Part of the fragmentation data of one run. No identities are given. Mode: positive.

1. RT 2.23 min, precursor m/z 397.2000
397.196 999,
119.086 709,
380.288 398,
149.025 328,
296.204 319,
335.295 250,
197.126 215,
352.323 173,
288.238 145,
380.210 137,
133.090 133,
262.163 108,
295.198 95,
270.223 91,
135.084 86,
150.029 68,
263.132 66,
101.064 63

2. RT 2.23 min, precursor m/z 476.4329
296.197 999,
476.435 970,
295.195 456,
356.217 407,
100.112 220,
314.212 116,
313.204 81,
195.032 67,
355.221 54,
441.318 53,
459.293 40,
416.261 38,
374.231 32,
356.252 31,
297.189 29,
133.086 28,
83.087 27,
420.238 26

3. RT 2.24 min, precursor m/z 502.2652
502.267 999,
441.207 304,
459.219 46,
161.965 30,
439.788 26,
459.245 23,
443.246 23,
179.973 18,
500.694 15,
422.398 14,
382.191 13,
443.292 11,
136.935 8

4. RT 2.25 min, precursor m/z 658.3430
195.036 999,
658.337 681,
464.314 520,
599.317 103,
116.969 71,
292.295 49,
641.415 48,
317.309 45,
310.308 37,
134.978 35,
133.087 26,
459.285 25

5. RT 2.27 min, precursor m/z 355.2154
295.193 999,
313.204 154,
355.217 135,
296.196 34

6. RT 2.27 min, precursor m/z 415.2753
295.194 999,
355.217 254,
415.281 205,
313.207 118,
373.228 33,
303.083 31,
296.196 25,
119.085 20

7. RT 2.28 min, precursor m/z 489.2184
489.222 999,
232.984 446,
446.266 137,
294.996 126,
359.281 70,
146.875 66,
471.324 65,
250.989 60,
148.888 59,
369.198 54,
428.267 44,
282.241 36,
471.341 35,
366.306 34,
149.073 26,
432.075 22,
251.006 17,
237.081 16

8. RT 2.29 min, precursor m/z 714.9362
464.311 999,
714.945 542,
625.264 253,
459.224 136,
295.191 135,
656.265 134,
564.220 124,
310.310 115,
441.203 110,
292.298 99,
459.203 70,
465.323 56,
403.189 52,
655.424 50,
446.303 48,
595.218 48,
582.221 32,
198.049 28

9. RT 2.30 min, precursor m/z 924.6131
394.352 999,
377.328 579,
195.122 272,
411.058 120,
924.622 89,
531.285 52,
217.022 48,
802.454 40,
591.328 28,
864.363 25,
412.057 23,
376.106 22,
218.019 21

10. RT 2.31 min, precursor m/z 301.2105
301.213 999,
283.282 175,
180.978 118,
284.263 42,
188.995 19,
260.066 18,
241.001 14,
241.032 14,
240.229 14,
59.061 14,
62.063 13,
188.149 9,
143.097 5,
56.061 5

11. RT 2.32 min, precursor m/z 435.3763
435.377 999,
59.063 480,
195.030 307,
377.190 293,
393.171 194,
314.991 189,
279.222 178,
375.300 155,
217.028 105,
116.971 96,
122.101 39,
103.091 36,
296.204 31

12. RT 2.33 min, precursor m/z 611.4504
295.194 999,
551.433 812,
611.447 324,
313.205 150,
491.221 116,
355.218 109,
483.285 93,
281.180 58,
459.211 41,
354.228 38,
490.220 35,
489.228 34,
502.270 28,
491.266 27,
296.193 27,
569.453 26,
417.218 24,
551.263 21

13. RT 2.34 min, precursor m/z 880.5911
531.273 999,
548.300 378,
880.594 179,
350.328 110,
397.199 79,
119.085 62,
151.096 58,
263.130 34,
333.307 32,
411.178 29,
307.124 22,
243.107 22

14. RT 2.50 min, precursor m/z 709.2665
427.012 999,
709.267 856,
445.023 115,
324.908 93,
232.983 47,
515.235 24,
651.438 21

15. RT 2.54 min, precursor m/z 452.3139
452.313 999,
239.150 879,
280.301 348,
435.367 320,
133.086 221,
298.310 154,
434.302 146,
89.061 139,
177.113 57,
195.126 37,
378.271 36,
151.097 27

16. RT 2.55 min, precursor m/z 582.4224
524.371 999,
184.073 109,
582.427 106,
506.359 73,
300.290 69,
104.107 28

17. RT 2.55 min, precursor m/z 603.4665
321.210 999,
603.460 650,
339.220 101

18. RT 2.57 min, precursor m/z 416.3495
416.347 999,
59.063 760,
304.087 112,
399.334 103,
313.330 76,
399.252 76,
119.085 72,
299.154 57,
199.079 53,
297.277 50,
399.277 35,
399.200 30,
357.250 29,
279.227 25,
129.055 24,
255.187 24,
399.230 23,
399.359 23

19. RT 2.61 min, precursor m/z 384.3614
59.063 999,
367.345 39,
367.404 39,
323.220 37,
288.941 26,
150.958 25,
149.020 25,
100.112 21

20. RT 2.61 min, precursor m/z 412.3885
412.391 999,
59.062 748,
217.018 253,
218.021 225,
100.113 219,
232.981 146,
293.007 144,
353.263 132,
149.025 64,
353.279 63,
395.403 50,
376.314 49,
352.038 47,
311.010 44,
377.202 41,
232.993 35,
256.225 27,
148.891 26

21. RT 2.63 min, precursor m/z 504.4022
461.265 999,
504.404 769,
341.307 169,
443.253 158,
381.294 39,
195.003 26

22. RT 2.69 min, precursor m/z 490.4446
490.448 999,
430.257 860,
296.198 440,
295.195 241,
100.113 236,
429.263 87,
370.235 85,
314.210 66,
369.230 58,
310.213 58,
454.232 37,
391.344 35,
428.205 33,
352.223 30,
336.325 29,
353.275 29,
388.254 28,
429.283 26

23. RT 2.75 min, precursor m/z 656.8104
639.311 999,
583.249 383,
637.305 202,
640.312 127,
527.185 98,
582.244 97,
581.240 76,
584.252 47,
656.811 45,
526.182 43,
525.180 28,
654.337 26,
638.307 25,
337.024 22

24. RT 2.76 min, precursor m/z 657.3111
640.313 999,
584.252 325,
583.250 107,
639.307 61,
528.186 54,
637.305 53,
638.304 46,
527.186 39,
581.243 25,
582.249 22

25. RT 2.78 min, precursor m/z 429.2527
295.194 999,
429.251 860,
313.204 123,
369.229 120,
411.344 29

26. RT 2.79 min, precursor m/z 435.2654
353.266 999,
375.248 233,
435.268 225,
104.992 99,
301.217 50,
314.982 32

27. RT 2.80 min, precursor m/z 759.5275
429.252 999,
759.528 872,
699.507 426,
295.194 274,
369.231 116,
625.468 100,
607.461 83,
387.242 61,
313.203 41

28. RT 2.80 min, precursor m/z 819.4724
637.300 999,
654.329 309,
429.253 208,
759.515 152,
819.473 125,
581.248 119,
757.455 115,
638.308 95,
427.198 71,
760.520 66,
489.186 63,
699.530 55,
295.195 47,
427.182 40,
331.284 38,
699.462 36,
700.511 36,
759.545 35

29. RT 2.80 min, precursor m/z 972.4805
637.308 999,
637.281 383,
581.241 345,
654.312 199,
654.337 122,
525.172 109,
637.343 30

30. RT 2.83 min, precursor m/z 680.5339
332.287 999,
331.284 682,
515.395 646,
314.276 636,
333.290 609,
350.257 604,
349.314 525,
313.273 482,
315.280 321,
348.311 312,
350.317 310,
239.236 145,
240.240 111,
680.537 62,
387.241 55,
295.196 52,
241.243 52,
231.144 33

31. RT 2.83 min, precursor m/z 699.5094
699.509 999,
369.237 508,
295.193 341,
625.467 312,
607.463 310,
387.244 210,
639.482 61,
461.268 44,
313.200 39,
369.291 37,
639.304 36,
351.223 33,
534.353 23,
638.299 22,
405.253 17,
461.296 15,
681.482 15,
350.260 13

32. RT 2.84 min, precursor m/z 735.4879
735.482 999,
699.507 240,
295.193 183,
625.467 183,
607.459 114,
405.205 80,
369.230 80,
387.239 79,
313.203 33,
733.135 19,
461.273 18,
184.071 14,
551.437 6,
351.226 6,
662.432 5

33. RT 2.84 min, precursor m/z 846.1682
515.897 999,
515.395 795,
350.258 610,
350.758 419,
681.035 345,
661.614 121,
680.535 105,
722.487 73,
454.218 51,
516.397 49,
295.198 35,
784.484 35,
784.507 28,
387.242 25,
351.267 24,
648.461 22

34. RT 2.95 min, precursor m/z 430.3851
430.383 999,
100.113 527,
296.196 227,
311.295 163,
295.192 108,
185.153 75,
370.227 56,
314.208 52,
85.030 35,
413.370 33,
384.334 32,
59.064 30,
413.323 23,
87.043 21,
195.033 21,
311.320 20,
395.235 18,
385.321 18

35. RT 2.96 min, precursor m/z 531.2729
531.273 999,
119.086 506,
133.065 104,
397.202 82,
263.129 76,
411.182 66,
307.116 31,
235.147 18,
201.044 17,
91.056 15,
261.113 15,
243.101 15,
129.053 14,
472.283 13,
195.040 12,
237.164 11,
135.082 11

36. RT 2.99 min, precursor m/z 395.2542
395.258 999,
335.228 371,
321.208 262,
88.077 206,
201.038 154,
195.120 145,
195.036 124,
339.210 73,
140.984 59,
337.296 54,
196.135 42,
59.061 23,
204.193 14,
196.126 14

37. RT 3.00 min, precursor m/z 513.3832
504.878 999,
133.087 402,
455.259 381,
177.111 330,
221.141 227,
459.285 170,
390.976 157,
89.062 122,
503.292 89,
57.074 75,
195.036 69,
384.237 58,
73.040 51,
89.074 37

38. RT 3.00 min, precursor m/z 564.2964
504.273 999,
443.224 562,
564.297 323,
461.234 139,
161.964 46,
235.998 29

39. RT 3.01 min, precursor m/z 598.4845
598.488 999,
581.460 276,
59.062 78,
133.086 63,
177.114 41,
371.227 36,
343.322 35,
299.291 29,
89.058 28,
71.089 22,
221.138 16,
327.223 16,
581.495 16,
537.415 15,
526.255 15,
265.168 14,
353.218 12,
117.091 10

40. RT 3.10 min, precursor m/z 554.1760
371.102 999,
355.070 748,
223.064 266,
281.052 231,
267.000 200,
554.176 178,
207.033 108,
537.148 70,
297.082 62,
519.137 47,
341.018 34,
429.087 31,
445.118 28,
73.049 26,
537.436 25

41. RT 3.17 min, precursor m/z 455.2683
321.211 999,
455.268 569,
395.246 185,
339.218 98,
395.319 22,
261.105 22,
397.319 20

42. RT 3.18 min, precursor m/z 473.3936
473.399 999,
88.076 856,
195.037 445,
279.095 320,
244.188 147,
116.970 145,
237.081 109,
59.062 43,
321.213 34,
228.194 28

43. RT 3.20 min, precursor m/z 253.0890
195.036 999,
116.968 711,
59.062 391,
253.089 122,
134.979 66,
152.987 27,
114.952 25,
88.937 24

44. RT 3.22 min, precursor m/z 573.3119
217.018 999,
573.311 722,
195.035 419,
379.283 300,
556.314 189,
532.239 176,
161.130 159,
532.214 111,
119.085 76,
116.968 61,
443.329 48,
133.103 44,
556.352 43,
538.387 43,
121.103 40,
411.175 37,
338.203 34,
59.061 25

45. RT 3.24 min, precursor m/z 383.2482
323.226 999,
383.253 202,
341.234 89,
324.232 36

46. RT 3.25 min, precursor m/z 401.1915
401.194 999,
341.359 116,
289.068 75,
301.145 30,
323.230 25,
340.360 14,
239.007 11,
149.019 11,
281.045 11,
296.956 9,
383.327 8,
312.327 7,
159.115 7,
143.088 6,
383.241 6,
341.086 6,
299.063 5

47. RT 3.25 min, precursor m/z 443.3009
323.226 999,
309.209 368,
383.248 247,
341.235 120,
327.221 41,
324.226 31,
322.202 24

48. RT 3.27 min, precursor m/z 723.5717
379.282 999,
367.283 425,
723.574 126

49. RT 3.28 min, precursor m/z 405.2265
405.229 999,
388.317 208,
195.038 200,
345.220 161,
323.220 149,
352.257 93,
370.302 80,
116.966 63,
83.089 53,
245.187 52,
370.349 48,
314.287 44,
254.260 40,
96.091 32,
131.072 28,
217.017 24,
327.291 15,
59.064 13

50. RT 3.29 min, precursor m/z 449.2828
367.282 999,
389.261 241,
104.993 111,
315.229 87,
414.336 38,
195.040 30,
407.272 25,
255.010 22

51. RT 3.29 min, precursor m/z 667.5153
667.514 999,
323.226 272,
607.499 194,
309.210 187,
341.235 42,
383.243 31,
327.224 29,
383.262 14,
563.273 8,
650.311 6,
625.509 6,
607.418 6,
323.140 6,
195.033 6

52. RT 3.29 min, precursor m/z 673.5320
329.243 999,
673.533 550,
367.280 208,
389.261 81,
328.196 30,
315.226 23

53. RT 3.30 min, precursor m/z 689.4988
629.476 999,
689.500 529,
345.215 151,
405.230 122,
615.460 85,
647.494 54,
405.251 52,
630.160 49,
629.432 47,
630.480 33,
630.457 24

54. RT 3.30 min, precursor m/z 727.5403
667.517 999,
443.267 234,
309.209 191,
607.496 108,
323.226 92,
727.538 90,
383.249 84,
327.220 29,
668.523 21

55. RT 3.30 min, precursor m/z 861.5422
861.540 999,
577.274 663,
517.253 587,
503.239 299,
801.527 181,
325.031 77,
232.983 50,
676.627 32,
535.268 24,
475.275 16,
801.478 13

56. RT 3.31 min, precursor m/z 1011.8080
667.517 999,
1011.806 872,
727.537 125,
951.777 62,
309.209 38,
383.246 28,
653.496 23

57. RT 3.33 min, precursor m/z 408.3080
250.178 999,
221.174 876,
408.308 500,
266.173 289,
362.303 222,
81.020 149,
206.151 107,
220.168 99,
178.121 87,
164.105 87,
192.136 77,
94.027 62,
248.162 62,
294.168 58,
236.160 54,
149.023 53,
249.169 50,
150.090 44

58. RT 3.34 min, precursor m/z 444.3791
444.378 999,
59.063 957,
100.113 103,
324.228 93,
310.214 56,
384.250 31,
323.225 31,
309.211 23

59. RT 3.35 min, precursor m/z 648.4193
648.420 999,
507.393 203,
259.154 176,
339.294 142,
390.278 63,
307.084 47,
310.138 44,
630.445 42,
195.036 38,
588.184 35,
382.166 31,
566.370 30,
339.119 23,
464.304 22,
631.277 21,
217.023 20,
171.106 19,
462.299 18

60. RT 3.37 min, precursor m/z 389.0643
195.036 999,
116.968 301,
371.055 197,
389.065 62,
134.979 38,
152.989 28

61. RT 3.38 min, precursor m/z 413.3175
293.005 999,
232.983 695,
413.323 565,
353.050 182,
148.890 148,
250.994 148,
311.014 122,
146.875 83,
353.019 80,
353.235 70,
59.066 47,
396.226 42,
378.192 41,
336.282 39,
294.278 37,
294.309 37,
149.077 33,
100.113 31

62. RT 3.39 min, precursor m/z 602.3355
602.338 999,
217.017 748,
408.308 638,
250.178 348,
221.175 337,
362.305 294,
266.174 223,
482.214 203,
59.063 112,
414.326 108,
81.024 107,
195.032 99,
544.389 82,
526.386 81,
266.152 43,
248.158 42,
542.231 41,
499.207 39

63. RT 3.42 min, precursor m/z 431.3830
237.083 999,
195.036 674,
431.387 359,
116.969 170,
413.343 59,
161.034 54,
244.189 53,
413.323 43,
228.199 41,
312.299 32,
244.248 28,
134.980 26,
225.010 21

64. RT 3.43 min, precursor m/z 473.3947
473.395 999,
88.076 960,
195.036 416,
413.259 301,
279.096 213,
237.082 148,
116.967 133,
353.243 95,
411.184 63,
59.063 61,
353.218 50,
70.066 41,
456.338 38,
112.987 28

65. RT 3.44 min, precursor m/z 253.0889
195.036 999,
116.968 721,
59.063 397,
253.089 107,
134.979 65,
88.936 30,
114.952 27,
152.988 26

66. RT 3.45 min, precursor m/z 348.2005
113.060 999,
313.272 952,
331.285 461,
239.236 305,
313.287 263,
276.904 133,
95.088 117,
331.186 109,
57.072 106,
98.982 100,
195.049 84,
331.169 73,
295.225 69,
71.091 67,
69.033 32,
69.046 25,
149.000 24

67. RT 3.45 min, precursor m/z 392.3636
59.062 999,
392.362 419,
149.023 302,
271.939 161,
150.025 137,
113.059 99,
167.031 72,
375.213 69,
280.165 48,
116.972 24,
173.130 23,
69.034 22

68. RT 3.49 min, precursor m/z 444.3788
444.376 999,
59.063 714,
111.091 59,
339.002 51,
340.007 39,
427.291 28

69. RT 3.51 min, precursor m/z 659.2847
659.284 999,
650.965 287,
133.086 78,
177.113 69,
89.061 58,
341.341 25,
574.391 22,
353.226 22,
325.260 19,
561.471 16,
297.319 16,
265.169 15,
427.023 14,
231.032 14,
57.076 14,
141.165 14,
385.385 14,
657.360 12

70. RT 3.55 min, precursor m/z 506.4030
341.303 999,
397.339 797,
471.362 770,
506.405 661,
359.320 352,
489.372 309,
471.388 167,
187.101 109,
267.264 75,
195.031 64,
67.057 47,
355.288 43,
113.061 40,
241.239 35,
365.310 29,
116.965 25,
57.076 23,
100.120 23

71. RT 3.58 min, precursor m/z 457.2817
323.225 999,
457.285 834,
397.266 157,
341.236 129,
396.994 59,
85.030 41,
397.338 28,
232.984 26,
379.250 22,
398.335 21

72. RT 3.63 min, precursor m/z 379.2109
344.313 999,
214.950 636,
149.022 629,
217.017 566,
258.950 359,
362.321 354,
342.304 321,
280.098 311,
101.063 162,
361.260 141,
257.001 119,
256.965 119,
185.166 101,
270.273 61,
55.061 55,
100.112 50,
59.066 38,
201.053 35

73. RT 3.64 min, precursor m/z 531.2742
531.278 999,
119.086 519,
133.065 178,
397.195 164,
243.099 64,
411.184 50,
195.035 46,
307.115 43,
263.108 40,
117.073 36,
195.065 35,
513.390 19,
472.252 18,
401.311 17

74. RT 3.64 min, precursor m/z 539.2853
479.264 999,
405.228 208,
381.299 56,
213.004 54,
180.982 26,
195.031 24,
507.318 24,
498.273 23,
479.324 23

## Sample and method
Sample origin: Mus musculus
Study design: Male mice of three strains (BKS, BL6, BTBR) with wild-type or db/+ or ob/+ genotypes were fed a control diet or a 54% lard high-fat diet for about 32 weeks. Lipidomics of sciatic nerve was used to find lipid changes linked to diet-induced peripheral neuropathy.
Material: sciatic nerve
Method: QTOF positive mode
Time: 36 weeks of age
Genotype: wild type
Strain: BTBR
Treatment: control diet
Dataset: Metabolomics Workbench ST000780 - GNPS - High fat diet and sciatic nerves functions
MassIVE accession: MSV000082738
